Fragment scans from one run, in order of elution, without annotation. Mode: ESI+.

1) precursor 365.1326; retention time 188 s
97.063	2%
115.056	2%
123.044	2%
132.015	2%
135.081	2%
161.059	2%
164.073	2%
167.070	6%
183.066	2%
187.145	2%
221.111	2%
227.117	2%
233.112	3%
236.136	2%
268.034	2%
289.095	2%
307.190	2%
309.216	3%
326.112	2%
363.172	3%
363.220	2%
365.135	100%

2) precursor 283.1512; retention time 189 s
111.078	5%
121.030	6%
123.084	7%
127.075	4%
153.066	6%
163.108	6%
165.070	6%
179.069	6%
179.104	6%
194.064	4%
202.030	4%
209.095	4%
213.117	4%
223.132	4%
225.090	6%
227.128	4%
238.071	5%
253.083	19%
270.085	5%
281.131	6%
281.165	6%
283.150	100%

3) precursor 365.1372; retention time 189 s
103.048	3%
107.048	2%
119.081	2%
137.058	4%
149.059	4%
153.084	2%
159.077	3%
167.069	4%
167.105	3%
177.066	2%
179.067	2%
183.120	2%
221.152	2%
248.045	2%
248.139	9%
249.141	5%
302.130	2%
307.150	3%
350.253	3%
363.127	4%
363.180	7%
365.134	100%

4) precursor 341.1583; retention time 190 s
97.026	11%
105.032	40%
109.026	6%
109.065	6%
127.035	9%
129.073	6%
145.067	6%
153.054	6%
163.074	100%
164.076	10%
181.048	20%
199.062	6%
221.114	12%
241.143	8%
280.109	6%
297.164	6%
314.104	6%
325.158	9%
339.119	9%
339.174	19%
339.207	10%
341.156	8%

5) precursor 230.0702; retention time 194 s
95.081	3%
105.034	26%
106.035	10%
107.085	3%
109.102	4%
116.050	4%
124.081	3%
141.086	3%
149.059	100%
150.061	14%
169.118	3%
185.113	3%
192.086	4%
198.096	4%
199.051	3%
207.050	4%
209.073	4%
210.154	3%
211.095	77%
211.134	9%
212.097	14%
230.069	25%

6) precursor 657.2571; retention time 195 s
98.060	13%
110.067	14%
125.083	11%
129.102	25%
181.048	100%
182.051	18%
186.122	18%
189.084	11%
199.059	24%
211.074	13%
225.087	13%
253.091	13%
295.076	12%
325.091	14%
343.098	20%
480.204	12%
497.190	11%
573.965	11%
606.647	25%
612.981	14%
613.313	15%
651.036	13%

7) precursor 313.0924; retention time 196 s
92.054	8%
105.032	29%
106.039	9%
123.115	9%
135.077	8%
149.058	100%
150.062	17%
151.037	33%
153.091	10%
155.072	8%
157.047	7%
177.094	11%
177.991	7%
209.112	12%
217.120	12%
237.105	11%
267.165	11%
277.187	10%
295.080	14%
297.201	8%
311.138	10%
311.177	13%

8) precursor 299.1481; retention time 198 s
99.012	12%
101.059	12%
109.989	10%
149.096	13%
155.107	12%
163.109	15%
166.058	10%
177.089	56%
179.107	14%
183.098	10%
200.090	9%
207.098	16%
209.185	12%
221.157	15%
225.112	14%
237.095	13%
247.135	16%
249.142	10%
257.246	15%
265.140	33%
283.156	27%
299.144	100%

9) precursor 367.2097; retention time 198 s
139.074	5%
149.049	3%
165.093	4%
195.098	5%
211.099	4%
223.089	4%
233.112	3%
244.096	3%
251.125	18%
252.124	5%
265.138	5%
291.157	4%
293.136	3%
308.062	3%
309.167	12%
310.166	8%
331.191	3%
347.179	3%
365.134	100%
365.190	29%
365.228	14%
367.207	57%

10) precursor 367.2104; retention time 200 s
123.115	3%
136.050	3%
137.093	4%
141.022	3%
153.054	3%
163.119	2%
192.084	2%
201.124	3%
234.123	3%
243.096	3%
251.123	23%
252.133	4%
291.156	3%
293.135	5%
307.148	4%
309.165	6%
310.170	3%
333.241	3%
349.205	6%
365.135	100%
365.194	22%
367.208	68%

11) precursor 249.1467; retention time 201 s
95.050	5%
99.041	5%
121.092	7%
123.115	5%
143.048	5%
149.098	6%
163.109	5%
167.004	5%
181.065	6%
189.127	6%
201.056	6%
205.159	5%
214.984	5%
216.105	5%
217.079	5%
219.086	9%
220.080	6%
227.111	5%
233.151	8%
247.057	9%
247.117	8%
249.144	100%

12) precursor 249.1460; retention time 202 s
117.092	9%
132.051	8%
137.093	11%
157.047	9%
157.100	8%
161.137	9%
170.073	9%
172.955	9%
173.050	9%
186.066	9%
191.107	11%
195.077	9%
195.143	10%
202.078	9%
220.089	9%
230.057	8%
232.083	12%
233.033	9%
233.118	16%
241.127	9%
247.132	9%
249.145	100%

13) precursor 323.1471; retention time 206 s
125.058	11%
168.116	10%
173.078	11%
181.048	17%
203.079	9%
214.105	9%
225.144	10%
254.078	11%
261.104	9%
265.145	9%
265.190	11%
276.206	9%
279.198	9%
281.053	11%
287.163	12%
289.175	10%
303.030	9%
305.205	11%
307.193	11%
321.109	17%
321.163	22%
323.145	100%

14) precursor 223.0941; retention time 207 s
105.069	14%
107.049	9%
107.086	16%
109.029	11%
109.099	10%
115.007	15%
133.099	13%
139.076	24%
141.072	11%
145.079	10%
147.112	10%
147.979	11%
151.097	11%
151.107	10%
157.070	12%
177.090	16%
183.104	11%
192.084	10%
193.074	12%
205.120	16%
207.140	10%
223.093	100%

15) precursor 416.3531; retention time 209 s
98.096	10%
121.098	7%
141.086	8%
165.014	7%
183.133	12%
209.116	9%
210.120	8%
210.151	7%
217.091	7%
233.078	9%
243.095	9%
253.144	9%
273.129	9%
293.133	8%
360.651	8%
367.700	8%
380.258	8%
381.228	12%
399.228	8%
401.217	11%
413.206	10%
416.349	100%

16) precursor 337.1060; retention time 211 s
131.053	3%
152.121	4%
166.078	3%
167.110	3%
180.095	3%
207.105	3%
209.064	3%
220.104	3%
231.134	3%
245.114	3%
249.117	3%
264.142	3%
299.159	3%
315.105	3%
317.170	4%
317.673	3%
319.160	4%
319.191	3%
335.144	5%
335.181	23%
335.220	4%
337.102	100%

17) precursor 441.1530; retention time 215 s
123.040	11%
131.085	7%
155.103	11%
164.076	8%
179.067	9%
193.088	7%
214.050	8%
231.144	7%
235.135	7%
246.111	7%
259.078	7%
259.100	7%
278.096	7%
291.122	7%
303.117	9%
422.237	7%
423.244	7%
425.153	9%
438.247	19%
439.196	8%
439.238	11%
441.152	100%

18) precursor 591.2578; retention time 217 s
101.068	7%
123.082	8%
151.076	5%
190.105	6%
193.049	6%
221.132	7%
249.108	17%
249.144	8%
253.919	6%
365.133	100%
365.189	14%
366.137	28%
367.143	7%
371.219	6%
409.985	6%
437.725	6%
440.153	6%
525.926	6%
541.327	7%
547.225	6%
571.223	10%
591.256	9%

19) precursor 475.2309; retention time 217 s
105.066	10%
125.100	8%
149.096	8%
175.004	8%
180.132	10%
203.076	9%
206.082	11%
211.090	11%
239.081	9%
245.141	10%
249.107	100%
249.140	25%
250.109	25%
261.113	8%
281.091	9%
295.197	9%
333.089	8%
381.183	8%
393.209	8%
455.217	8%
459.224	9%
460.264	9%

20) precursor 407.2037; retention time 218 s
107.048	8%
112.048	8%
119.053	7%
151.090	8%
161.132	7%
181.132	8%
183.075	9%
187.039	8%
239.088	8%
251.050	12%
251.126	19%
253.128	8%
260.182	10%
271.076	8%
309.096	8%
318.761	8%
370.224	8%
374.174	8%
389.131	8%
405.177	12%
405.242	18%
407.203	100%

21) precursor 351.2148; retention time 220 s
105.068	5%
109.065	3%
125.055	3%
127.107	3%
135.070	3%
145.100	3%
169.051	3%
179.146	3%
195.099	3%
221.152	3%
240.125	3%
253.118	3%
298.142	3%
303.201	3%
317.208	4%
317.286	3%
319.152	3%
335.225	3%
348.959	3%
349.159	8%
349.197	24%
351.213	100%

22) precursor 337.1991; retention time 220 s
98.066	5%
111.042	7%
119.087	7%
124.079	6%
125.060	6%
173.133	6%
195.101	8%
196.147	6%
217.111	6%
225.111	6%
228.119	6%
229.093	8%
235.132	6%
239.085	7%
267.126	7%
286.147	6%
290.885	6%
299.066	6%
319.192	9%
335.146	9%
335.180	28%
337.197	100%

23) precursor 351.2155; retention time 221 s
119.087	1%
120.077	1%
123.036	1%
155.105	1%
165.129	1%
173.133	3%
190.087	1%
195.004	1%
195.097	3%
213.086	1%
229.096	1%
237.146	1%
249.156	1%
257.113	1%
263.091	3%
264.142	1%
272.098	2%
283.108	1%
305.179	1%
313.181	1%
349.195	10%
351.212	100%

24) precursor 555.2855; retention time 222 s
157.052	9%
167.076	13%
168.090	9%
183.063	11%
185.083	20%
194.114	9%
197.137	9%
203.096	9%
211.066	12%
229.074	13%
247.082	43%
305.204	10%
368.657	10%
381.146	14%
381.226	11%
383.174	100%
384.179	26%
401.184	71%
402.189	20%
552.236	9%
553.291	30%
553.329	43%

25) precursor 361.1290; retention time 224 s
101.058	13%
105.032	63%
106.033	11%
115.051	8%
123.039	8%
139.072	12%
145.098	7%
149.023	8%
163.074	100%
164.078	21%
167.071	10%
226.123	7%
232.072	7%
243.098	7%
269.081	7%
279.191	8%
281.178	7%
289.173	8%
291.192	9%
329.098	22%
333.134	16%
359.199	43%

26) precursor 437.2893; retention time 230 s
144.096	7%
145.100	8%
176.031	8%
207.137	7%
213.096	7%
215.129	7%
223.145	9%
242.125	7%
243.160	8%
245.138	8%
253.140	7%
255.080	8%
294.129	7%
322.167	7%
379.214	11%
383.228	8%
385.059	8%
395.175	7%
422.229	7%
435.232	34%
435.270	16%
437.285	100%

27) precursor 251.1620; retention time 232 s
99.079	5%
115.056	6%
132.051	6%
137.100	6%
141.072	7%
151.147	6%
153.027	6%
153.064	6%
163.076	7%
165.098	6%
167.104	7%
203.096	6%
209.050	7%
218.109	7%
220.086	8%
222.161	6%
224.077	5%
233.033	6%
233.154	6%
234.152	5%
249.146	25%
251.158	100%

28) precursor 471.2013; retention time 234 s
105.070	10%
107.052	10%
119.046	7%
128.061	12%
130.078	8%
137.060	11%
147.043	10%
209.115	7%
210.115	7%
213.105	9%
215.101	7%
233.076	8%
235.074	16%
261.107	51%
277.126	11%
281.178	7%
309.147	100%
310.147	40%
337.107	7%
372.174	7%
468.259	7%
469.242	7%

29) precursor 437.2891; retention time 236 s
99.081	6%
125.093	7%
131.032	7%
140.070	6%
141.091	6%
143.069	6%
153.091	6%
174.066	6%
217.159	7%
227.125	10%
229.105	6%
276.114	7%
320.184	6%
348.117	7%
380.198	6%
390.993	7%
417.264	12%
419.240	6%
434.275	6%
435.241	19%
435.328	9%
437.283	100%

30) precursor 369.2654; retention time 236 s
101.056	7%
105.074	7%
109.065	7%
118.074	7%
123.117	9%
125.093	7%
131.050	7%
153.089	7%
161.130	9%
171.101	9%
207.068	7%
209.111	10%
249.224	12%
251.164	8%
276.153	8%
277.213	18%
332.196	10%
333.165	8%
352.254	10%
367.139	26%
367.205	100%
369.265	11%

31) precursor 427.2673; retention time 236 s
103.076	7%
114.111	7%
151.116	7%
153.049	7%
153.091	7%
163.109	9%
167.103	10%
169.120	7%
202.114	7%
223.093	9%
227.171	7%
241.053	7%
247.128	11%
283.175	8%
324.139	13%
329.182	7%
336.123	7%
373.236	9%
425.153	8%
425.208	10%
425.251	14%
427.264	100%

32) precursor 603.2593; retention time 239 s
109.100	3%
111.080	4%
125.088	3%
143.094	4%
181.019	4%
198.110	3%
212.119	3%
255.090	3%
258.099	4%
261.108	17%
297.058	3%
301.205	3%
302.186	4%
340.664	3%
363.175	5%
365.135	100%
366.136	30%
367.139	9%
381.218	4%
444.435	3%
546.378	5%
569.334	4%

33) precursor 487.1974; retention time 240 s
107.050	5%
132.051	4%
146.033	5%
147.045	4%
149.058	4%
173.063	4%
177.054	5%
178.057	10%
191.068	4%
219.096	5%
227.129	5%
251.113	5%
261.109	14%
262.115	5%
265.139	5%
294.241	4%
325.140	100%
326.143	20%
327.141	6%
365.686	4%
451.256	5%
465.174	4%

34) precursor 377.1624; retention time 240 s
105.033	8%
109.067	3%
178.998	5%
191.060	8%
197.011	6%
205.082	3%
209.066	3%
215.022	6%
258.100	100%
259.102	7%
260.095	5%
277.071	6%
295.085	19%
295.189	4%
313.096	6%
315.107	3%
339.225	4%
341.188	3%
357.206	5%
360.257	4%
367.162	4%
375.214	7%

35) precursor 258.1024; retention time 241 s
105.033	28%
106.036	4%
109.100	4%
133.042	3%
136.052	3%
141.092	4%
145.097	3%
163.074	100%
164.077	16%
171.104	3%
189.084	3%
197.020	3%
197.123	3%
213.204	3%
215.200	3%
216.099	8%
236.097	4%
239.126	42%
240.131	13%
241.141	3%
256.265	7%
258.099	15%

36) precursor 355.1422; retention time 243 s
107.085	5%
145.016	4%
155.069	8%
163.027	4%
167.107	5%
178.073	3%
181.038	3%
211.061	3%
214.082	5%
229.077	3%
234.124	2%
235.098	3%
236.080	100%
237.084	7%
258.102	3%
273.061	7%
291.075	4%
337.229	3%
339.105	3%
339.227	3%
353.194	3%
355.141	16%

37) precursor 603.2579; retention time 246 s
97.063	4%
128.063	4%
131.083	6%
145.094	4%
189.070	4%
197.059	4%
198.112	4%
212.134	5%
216.038	4%
223.129	4%
225.117	5%
260.147	5%
261.110	15%
262.110	5%
263.164	7%
292.195	4%
314.167	5%
365.133	100%
366.139	20%
367.145	8%
505.877	5%
564.308	6%

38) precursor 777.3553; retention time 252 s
93.068	14%
127.071	12%
130.058	10%
131.082	11%
145.100	11%
152.052	8%
157.097	9%
169.102	16%
171.081	9%
177.091	12%
221.125	10%
250.150	10%
299.162	10%
323.696	9%
339.190	9%
417.153	13%
465.141	9%
515.546	11%
660.399	10%
682.076	9%
721.420	11%
777.346	100%

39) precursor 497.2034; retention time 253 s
125.095	5%
129.105	4%
167.102	4%
193.022	4%
193.113	4%
245.061	5%
259.093	100%
260.096	11%
261.109	54%
263.117	9%
359.262	5%
379.279	5%
427.236	5%
445.286	4%
461.289	5%
461.325	5%
462.325	5%
477.288	5%
477.313	5%
478.224	5%
483.258	4%
495.220	6%

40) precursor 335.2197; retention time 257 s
107.083	14%
137.060	13%
140.124	14%
141.119	13%
148.044	16%
148.977	14%
151.093	13%
167.038	14%
169.084	13%
188.076	20%
195.027	13%
217.120	14%
236.158	14%
239.958	14%
242.060	14%
247.163	16%
261.133	16%
265.151	13%
279.229	13%
317.219	19%
333.205	31%
335.217	100%

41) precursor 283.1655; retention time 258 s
107.048	100%
108.055	8%
111.079	10%
121.061	6%
125.097	6%
133.061	5%
147.082	8%
148.077	4%
163.076	8%
163.105	5%
164.086	5%
166.079	5%
189.125	18%
190.129	8%
195.102	4%
205.125	4%
227.090	5%
235.166	5%
247.166	9%
270.108	5%
281.170	6%
283.163	19%

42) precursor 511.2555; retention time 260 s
107.048	16%
163.077	11%
183.069	15%
201.081	20%
219.089	17%
227.123	14%
237.099	26%
238.104	11%
249.140	14%
327.181	22%
338.181	11%
345.191	19%
346.203	21%
347.196	13%
363.203	62%
367.174	16%
385.196	12%
477.281	11%
490.311	13%
509.220	12%
509.270	19%
511.248	100%

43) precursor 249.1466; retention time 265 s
98.978	4%
109.065	6%
115.058	5%
121.100	5%
122.063	5%
125.095	6%
139.112	6%
140.956	5%
148.072	6%
158.073	5%
167.106	5%
182.083	5%
187.144	5%
191.099	6%
193.121	9%
196.058	5%
228.101	5%
230.108	5%
233.192	5%
244.131	6%
247.130	42%
249.145	100%

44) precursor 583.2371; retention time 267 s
105.068	7%
117.067	9%
131.068	7%
133.085	21%
145.067	7%
155.096	11%
159.097	8%
166.083	11%
177.110	22%
190.116	11%
210.108	7%
221.140	10%
263.125	9%
365.125	7%
415.258	7%
523.211	18%
527.331	7%
549.309	7%
581.227	8%
581.304	11%
581.362	16%
583.234	100%

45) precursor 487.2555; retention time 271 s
107.081	9%
125.095	8%
145.069	18%
147.043	16%
163.076	9%
189.093	16%
191.073	9%
209.116	9%
227.126	80%
228.129	21%
233.121	12%
245.136	31%
246.146	11%
299.149	38%
365.195	50%
366.199	10%
433.250	8%
451.231	19%
452.225	9%
453.317	10%
469.243	100%
470.245	29%

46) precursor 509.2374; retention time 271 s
102.066	10%
123.082	18%
165.088	15%
183.098	10%
231.119	10%
239.131	11%
245.061	10%
273.155	11%
335.162	11%
339.143	11%
363.135	10%
391.217	11%
403.222	10%
445.286	12%
473.290	16%
475.301	10%
477.287	14%
479.272	13%
489.291	11%
493.290	10%
507.293	18%
509.233	100%

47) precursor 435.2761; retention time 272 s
144.063	38%
164.042	46%
165.088	57%
177.054	52%
178.179	38%
208.148	38%
212.088	40%
227.127	87%
229.143	97%
237.072	40%
245.136	49%
246.142	41%
267.097	49%
267.123	44%
279.165	40%
357.219	57%
399.237	97%
400.233	62%
407.698	40%
418.262	44%
432.285	41%
433.253	100%

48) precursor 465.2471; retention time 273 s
149.058	8%
160.119	8%
183.098	8%
227.125	9%
237.077	10%
241.075	7%
241.138	8%
245.145	7%
251.205	8%
261.110	7%
267.152	9%
269.190	9%
279.127	8%
286.134	7%
311.119	8%
341.101	16%
342.108	9%
347.116	8%
404.169	13%
405.203	8%
463.268	11%
465.243	100%

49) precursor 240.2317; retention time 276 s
105.032	36%
107.042	8%
107.085	6%
117.070	8%
123.044	7%
133.955	7%
135.112	7%
137.095	8%
141.094	9%
151.071	7%
153.047	8%
163.074	100%
164.075	18%
177.043	8%
179.107	8%
184.101	7%
185.100	9%
193.118	7%
197.010	8%
210.124	8%
211.180	9%
240.229	7%

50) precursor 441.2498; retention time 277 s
111.086	7%
123.076	7%
131.005	7%
143.088	7%
143.105	8%
161.127	8%
176.152	7%
178.073	7%
197.118	7%
223.133	8%
233.149	7%
238.053	7%
259.084	7%
297.316	7%
371.259	7%
387.249	11%
388.210	8%
407.238	9%
409.260	10%
421.208	7%
423.243	7%
439.229	100%

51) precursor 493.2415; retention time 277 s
107.084	4%
133.102	4%
165.124	4%
193.124	5%
201.111	4%
205.119	4%
221.151	4%
233.145	4%
250.126	6%
252.123	4%
283.182	4%
293.209	4%
313.174	4%
341.659	4%
380.722	4%
383.197	4%
455.302	5%
457.285	4%
458.289	4%
491.286	9%
491.323	11%
493.239	100%

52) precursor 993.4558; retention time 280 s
128.057	8%
165.083	8%
171.107	8%
175.111	15%
189.125	12%
227.153	8%
237.121	8%
266.334	8%
271.049	8%
301.184	9%
308.181	8%
320.190	8%
326.112	9%
368.131	8%
455.212	9%
535.311	8%
637.349	9%
659.227	8%
689.281	11%
874.301	8%
979.582	8%
993.451	100%

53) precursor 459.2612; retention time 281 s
105.071	10%
109.104	11%
123.114	11%
133.098	9%
151.110	8%
165.123	9%
227.125	56%
228.131	16%
245.131	12%
253.141	100%
254.146	18%
255.144	10%
271.150	34%
272.152	7%
280.260	17%
321.158	8%
423.234	39%
424.236	15%
441.246	81%
442.252	20%
443.273	10%
459.256	8%

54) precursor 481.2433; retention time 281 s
99.041	8%
145.102	12%
151.832	8%
153.094	9%
165.085	9%
183.095	21%
267.162	8%
269.174	10%
283.148	12%
304.131	9%
335.164	8%
353.161	10%
378.115	10%
398.204	9%
407.293	8%
443.247	10%
445.322	9%
463.298	10%
478.327	9%
479.283	12%
479.328	12%
481.238	100%

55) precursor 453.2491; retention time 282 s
93.066	3%
107.083	4%
109.100	4%
123.047	4%
157.102	4%
162.120	4%
205.127	3%
206.131	3%
209.117	8%
227.126	16%
228.129	5%
236.143	4%
247.125	5%
251.126	4%
269.171	4%
319.193	6%
385.192	4%
405.137	4%
419.268	4%
450.305	4%
451.256	10%
453.245	100%

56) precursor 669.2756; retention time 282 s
128.064	7%
131.085	5%
137.063	5%
141.067	8%
144.089	6%
229.132	6%
280.263	7%
288.294	7%
289.178	8%
295.201	6%
316.283	21%
317.292	6%
355.212	6%
365.127	7%
429.187	8%
431.326	6%
485.271	6%
549.224	7%
609.241	6%
667.359	6%
667.398	8%
669.270	100%

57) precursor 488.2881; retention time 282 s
91.052	10%
123.075	9%
139.074	9%
146.108	10%
155.107	9%
189.113	13%
209.113	17%
209.155	11%
227.125	100%
233.128	9%
245.138	56%
246.137	10%
261.108	10%
261.151	14%
283.154	36%
324.122	10%
379.245	9%
453.246	73%
454.247	34%
455.249	12%
469.293	9%
488.284	18%

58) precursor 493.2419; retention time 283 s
93.064	11%
105.066	16%
109.063	9%
151.074	9%
172.115	9%
173.063	11%
202.129	9%
204.078	9%
205.125	11%
211.132	9%
247.138	9%
257.113	9%
261.183	9%
310.275	12%
338.035	10%
373.160	9%
391.248	9%
417.265	9%
454.344	9%
477.316	16%
490.266	14%
493.237	100%

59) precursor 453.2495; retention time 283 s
145.069	7%
158.101	7%
177.088	8%
185.100	7%
193.113	7%
204.035	7%
220.993	8%
251.164	11%
253.017	7%
254.217	7%
261.108	14%
280.132	7%
286.144	8%
297.676	8%
307.194	8%
310.072	8%
335.186	7%
406.262	8%
450.250	10%
451.228	9%
451.263	12%
453.244	100%

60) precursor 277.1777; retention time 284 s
107.079	8%
119.083	8%
123.082	8%
123.117	8%
125.095	9%
131.107	8%
142.094	7%
145.105	8%
149.023	7%
149.093	11%
149.132	8%
159.077	8%
160.127	7%
185.132	7%
191.148	9%
200.160	8%
219.138	8%
237.179	9%
249.105	7%
261.142	10%
275.201	9%
277.176	100%

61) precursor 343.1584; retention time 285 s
105.032	59%
106.035	11%
137.063	6%
137.100	7%
163.074	100%
163.106	9%
164.078	18%
165.086	8%
191.103	9%
195.043	5%
207.140	5%
215.022	5%
223.138	5%
229.111	5%
260.205	5%
261.185	10%
264.181	6%
279.194	8%
289.173	6%
290.184	5%
309.204	11%
341.150	14%

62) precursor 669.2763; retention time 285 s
91.052	13%
119.085	19%
121.061	15%
155.072	15%
169.100	21%
227.136	22%
237.124	10%
281.055	10%
305.176	10%
305.232	13%
517.299	15%
618.386	12%
626.161	12%
649.293	20%
650.306	18%
651.299	11%
651.374	13%
666.320	10%
666.345	10%
667.268	11%
667.438	13%
669.273	100%

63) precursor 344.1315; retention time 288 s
105.033	30%
106.037	4%
137.981	4%
146.040	4%
151.039	5%
153.090	5%
155.067	15%
157.072	4%
163.075	100%
164.075	13%
186.129	4%
207.055	8%
251.075	13%
255.064	4%
273.061	12%
293.114	4%
309.203	9%
325.196	6%
327.217	7%
327.268	5%
342.151	4%
344.128	73%

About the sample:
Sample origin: Homo sapiens
Acquired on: maXis
Material: skin swab
Study: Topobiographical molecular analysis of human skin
